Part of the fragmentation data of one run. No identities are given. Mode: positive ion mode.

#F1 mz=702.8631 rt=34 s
226.9520:100 158.9640:26 362.9272:15 90.9757:7 430.9149:6 294.9402:4 227.9556:3 300.8955:3 363.0330:2

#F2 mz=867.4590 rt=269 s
437.2036:100 867.4539:29 438.2072:28 199.1083:26 284.1978:26 403.2677:14 227.1759:14 239.1041:12 199.1806:12 171.1124:10

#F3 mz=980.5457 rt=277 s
437.2037:100 980.5472:47 431.2670:26 438.2076:26 516.3560:25 199.1079:19 239.1043:15 397.2833:14 544.3495:14 318.1822:13

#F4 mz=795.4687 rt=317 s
494.2939:100 495.2978:30 156.0327:15 496.2971:9 512.3038:9 339.2696:7 513.3070:3 321.2584:3 238.0756:3 201.1651:2

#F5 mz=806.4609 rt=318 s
494.2938:100 552.2963:69 534.2870:46 495.2961:37 516.2766:33 156.0324:20 178.0142:18 553.3004:17 535.2894:15 512.3046:14

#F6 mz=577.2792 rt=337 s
577.2787:100 142.9388:15 457.3300:5 575.2669:2 458.3340:1 574.2719:1 160.9514:1 401.3095:1 475.3088:1 419.3126:1

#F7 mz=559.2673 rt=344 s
559.2678:100 142.9386:18 557.2572:2 556.2668:1 458.3306:1 160.9489:1 144.9353:1 439.3181:1 184.0758:1 476.3428:1

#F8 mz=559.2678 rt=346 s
559.2678:100 142.9387:18 144.9355:1 160.9466:1 476.3426:1

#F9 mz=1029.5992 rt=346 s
417.3373:100 497.2932:34 515.3038:34 418.3407:30 435.3474:27 399.3265:15 516.3066:10 498.2967:10 436.3510:8 419.3435:5

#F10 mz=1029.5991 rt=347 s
417.3377:100 497.2935:33 515.3044:31 418.3408:28 435.3482:28 399.3259:16 516.3075:11 498.2970:10 436.3505:8 419.3443:5

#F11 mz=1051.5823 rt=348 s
457.3294:100 537.2856:31 458.3329:27 538.2889:11 439.3211:6 971.6254:4 459.3351:4 539.2904:3 357.2772:3 972.6289:3

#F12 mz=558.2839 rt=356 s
558.2836:100 142.9395:1

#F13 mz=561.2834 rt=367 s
561.2834:100 142.9386:13 144.9348:1

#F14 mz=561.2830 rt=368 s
561.2835:100 142.9385:17 144.9347:1 559.2717:1

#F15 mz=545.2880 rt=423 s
142.9382:100 545.2884:89 160.9497:4 487.2723:4 104.1059:4 144.9423:3

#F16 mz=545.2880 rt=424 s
545.2880:100 142.9388:70 184.0716:8 487.2828:6 481.2642:5 160.9483:5 144.9341:4 104.1059:4 542.3372:4

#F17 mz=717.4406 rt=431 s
717.4413:100 601.2605:35 184.0727:14 555.3832:9 602.2629:7 603.2610:5 556.3936:3

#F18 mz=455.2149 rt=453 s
437.2043:100 455.2141:44 124.9375:29 438.2074:14 198.9743:9 142.9492:8 108.0792:6 112.9991:5 453.3401:5

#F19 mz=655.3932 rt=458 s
655.3971:100 597.3548:34 598.3629:20 501.2951:13 551.1907:8 653.1850:8 443.2526:7 444.2614:6 491.2798:5 200.9531:5

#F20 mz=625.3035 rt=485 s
622.0295:100 625.3027:35 623.0317:25 540.0080:14 552.2731:10 565.2813:7 349.2132:7 477.9909:6 558.0150:5 553.2783:4

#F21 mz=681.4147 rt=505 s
681.4125:100 184.0740:27 527.3134:13 603.3815:10 621.3932:8 604.3832:5 528.3156:5 185.0765:4 467.2932:4 622.3973:3

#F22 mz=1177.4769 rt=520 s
589.2444:100 587.2292:57 590.2474:38 588.2318:30 591.2508:8

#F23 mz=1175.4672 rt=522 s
587.2294:100 589.2433:62 588.2318:38 590.2474:24 591.2522:4

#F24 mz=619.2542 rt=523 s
619.2551:100 540.0079:97 477.9898:34 558.0186:26 589.2421:23 475.9947:22 393.9756:21 587.2334:19 455.9898:17 413.9753:13

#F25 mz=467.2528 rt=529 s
449.2427:100 124.9373:45 467.2527:37 450.2465:17 142.9468:9 141.9419:6 451.2632:6 465.3189:5

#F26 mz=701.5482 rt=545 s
184.0741:100 701.5490:36 321.2436:5 516.4775:3 640.4612:3 641.4698:3 185.0759:3 515.4591:3 124.9980:2

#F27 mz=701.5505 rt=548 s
184.0737:100 701.5477:88 321.2444:8 633.1516:5 516.4709:5 699.5314:4 699.4765:4 367.3170:3 185.0782:3 640.4672:3

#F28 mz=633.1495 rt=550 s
633.1494:100 264.2703:5 357.0709:4 631.4926:3 467.2544:3 505.2332:3 127.0395:2

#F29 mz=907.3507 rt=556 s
907.3499:100 283.0223:4 184.0721:2 305.9819:1 903.4952:1 904.4999:1 704.4984:1 763.5895:1 307.9772:1 581.4953:1

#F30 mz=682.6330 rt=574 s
282.2792:100 664.6250:67 264.2696:39 300.2915:34 665.6266:27 265.2617:18 283.2852:17 646.6121:14 252.2698:14 682.6334:12

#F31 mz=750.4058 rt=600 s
709.3804:100 711.3798:56 710.3834:47 712.3813:17 184.0740:11 713.3837:4

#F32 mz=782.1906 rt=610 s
782.1868:100 184.0735:82 780.5551:8 185.0767:4 284.8118:3 86.0958:3 400.7312:3 342.7763:3

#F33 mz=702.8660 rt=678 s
226.9518:100 158.9641:21 362.9247:11 90.9755:9 227.9556:5 430.9153:4 294.9408:4 335.1827:3 200.9534:3

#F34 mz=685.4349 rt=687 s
685.4354:100 226.9521:1

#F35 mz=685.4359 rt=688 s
685.4359:100

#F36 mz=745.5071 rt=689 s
83.0593:100 200.9524:21 226.9516:15 336.9275:12 158.9659:9 270.9783:9 135.0027:7 685.4410:4 84.0619:4 404.9174:4

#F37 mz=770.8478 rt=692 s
226.9519:100 362.9265:19 158.9644:17 430.9150:16 294.9405:8 227.9552:5 200.9535:3 90.9761:3 498.8963:2

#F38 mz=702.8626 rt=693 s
226.9525:100 158.9639:22 362.9278:16 90.9754:6 430.9116:5 294.9393:5 227.9594:3 200.9545:3

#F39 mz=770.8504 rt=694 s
226.9522:100 362.9267:24 158.9638:16 430.9153:15 294.9400:5 227.9554:4 90.9757:3 200.9530:3

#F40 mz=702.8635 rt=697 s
226.9518:100 158.9641:22 362.9253:14 90.9752:5 294.9397:5 227.9551:4 430.9143:3

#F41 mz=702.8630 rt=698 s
226.9517:100 158.9643:29 362.9276:13 90.9761:7 430.9143:7 294.9391:6 227.9555:4

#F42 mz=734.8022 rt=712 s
226.9521:100 158.9650:24 362.9274:16 90.9755:10 430.9157:5 294.9388:4 392.8834:4 227.9558:4 691.5165:3 200.9516:2

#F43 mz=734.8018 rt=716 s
226.9521:100 158.9633:18 362.9264:14 90.9762:7 294.9379:5 430.9143:4 227.9542:4 392.8885:3 324.8976:2 364.9320:2

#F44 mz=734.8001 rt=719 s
226.9519:100 158.9640:21 362.9284:15 667.5300:11 430.9145:7 90.9758:6 294.9414:6 692.5105:4 673.4946:4 668.5304:3

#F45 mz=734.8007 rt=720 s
226.9521:100 158.9637:21 362.9281:13 430.9145:9 667.5230:9 294.9396:4 227.9553:4 90.9753:4 691.5075:3 668.5358:3

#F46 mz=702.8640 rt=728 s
226.9521:100 158.9644:23 362.9269:12 90.9766:6 294.9389:5 430.9151:5 227.9541:3

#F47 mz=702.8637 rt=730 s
226.9519:100 158.9639:26 362.9267:17 430.9139:5 294.9395:5 90.9757:4 227.9569:3

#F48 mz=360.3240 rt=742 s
90.9757:100 158.9640:45 226.9523:27 303.1453:5

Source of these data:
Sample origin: Kyphosus vaigiensis
Instrument: maXis
Preparation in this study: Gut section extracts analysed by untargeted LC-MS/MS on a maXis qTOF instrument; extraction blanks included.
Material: gut (foregut or midgut)
Treatment: Sargassum diet
Setting: farmed
Data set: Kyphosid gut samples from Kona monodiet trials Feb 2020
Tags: fish, seaweed, digestion, metabolomics
